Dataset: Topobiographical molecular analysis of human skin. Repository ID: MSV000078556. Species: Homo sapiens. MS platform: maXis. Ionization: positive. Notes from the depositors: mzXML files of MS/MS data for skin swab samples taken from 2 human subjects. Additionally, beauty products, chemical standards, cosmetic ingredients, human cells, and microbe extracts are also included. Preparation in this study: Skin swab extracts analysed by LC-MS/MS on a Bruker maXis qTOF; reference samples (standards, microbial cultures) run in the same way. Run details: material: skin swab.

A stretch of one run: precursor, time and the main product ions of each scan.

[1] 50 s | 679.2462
m=198.0507 h=3
m=292.1322 h=3
m=318.0110 h=3
m=337.1035 h=44
m=338.1076 h=18
m=365.1333 h=100
m=366.1361 h=23
m=367.1414 h=4
m=371.0114 h=3
m=641.8370 h=4

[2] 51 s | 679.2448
m=164.0775 h=4
m=234.1277 h=4
m=337.1034 h=57
m=338.1078 h=18
m=339.1083 h=8
m=365.1334 h=100
m=366.1377 h=36
m=366.1979 h=4
m=367.1399 h=8
m=528.2227 h=4

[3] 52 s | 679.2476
m=137.0198 h=3
m=212.1571 h=4
m=337.1035 h=74
m=338.1061 h=16
m=365.1332 h=100
m=366.1386 h=25
m=367.1384 h=7
m=368.1390 h=5
m=430.1002 h=4
m=661.6669 h=3

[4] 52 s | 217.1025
m=105.0335 h=16
m=116.0725 h=9
m=119.0854 h=8
m=131.0016 h=9
m=138.9817 h=11
m=153.0511 h=9
m=161.0988 h=10
m=201.1093 h=9
m=215.0483 h=9
m=217.1045 h=100

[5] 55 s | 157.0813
m=95.0868 h=9
m=109.0628 h=8
m=109.1054 h=9
m=111.0404 h=12
m=116.9744 h=18
m=124.0291 h=9
m=137.0240 h=10
m=138.0527 h=9
m=141.0552 h=12
m=157.0833 h=100

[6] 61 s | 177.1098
m=97.0643 h=47
m=98.0667 h=21
m=105.0323 h=31
m=123.0774 h=19
m=127.0542 h=9
m=141.0895 h=100
m=142.0961 h=18
m=156.9720 h=9
m=161.0565 h=10
m=162.0820 h=10

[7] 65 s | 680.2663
m=337.1026 h=49
m=338.1055 h=15
m=339.1096 h=8
m=365.1333 h=100
m=366.1381 h=25
m=367.1377 h=5

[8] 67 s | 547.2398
m=118.0635 h=15
m=132.0802 h=13
m=144.0762 h=20
m=146.0581 h=47
m=170.0601 h=14
m=188.0681 h=92
m=189.0731 h=15
m=205.0955 h=100
m=206.1006 h=18
m=337.1028 h=14

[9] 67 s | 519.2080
m=118.0649 h=15
m=144.0796 h=13
m=146.0580 h=29
m=147.0615 h=11
m=159.0870 h=6
m=188.0696 h=39
m=189.0720 h=9
m=205.0954 h=100
m=206.0985 h=26
m=337.1035 h=27

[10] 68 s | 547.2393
m=144.0771 h=22
m=146.0580 h=54
m=147.0585 h=8
m=159.0922 h=10
m=170.0565 h=10
m=188.0681 h=79
m=189.0725 h=12
m=205.0946 h=100
m=206.0984 h=15
m=337.1010 h=25

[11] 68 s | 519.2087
m=117.0664 h=9
m=118.0642 h=10
m=144.0776 h=15
m=146.0588 h=33
m=147.0601 h=9
m=188.0695 h=76
m=189.0713 h=15
m=205.0957 h=100
m=337.1005 h=9
m=365.1319 h=8

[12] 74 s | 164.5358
m=105.0314 h=100
m=120.0778 h=19
m=122.0324 h=31
m=123.0403 h=32
m=128.9888 h=21
m=143.9941 h=19
m=145.0539 h=26
m=146.0638 h=20
m=151.0397 h=23
m=153.0265 h=19
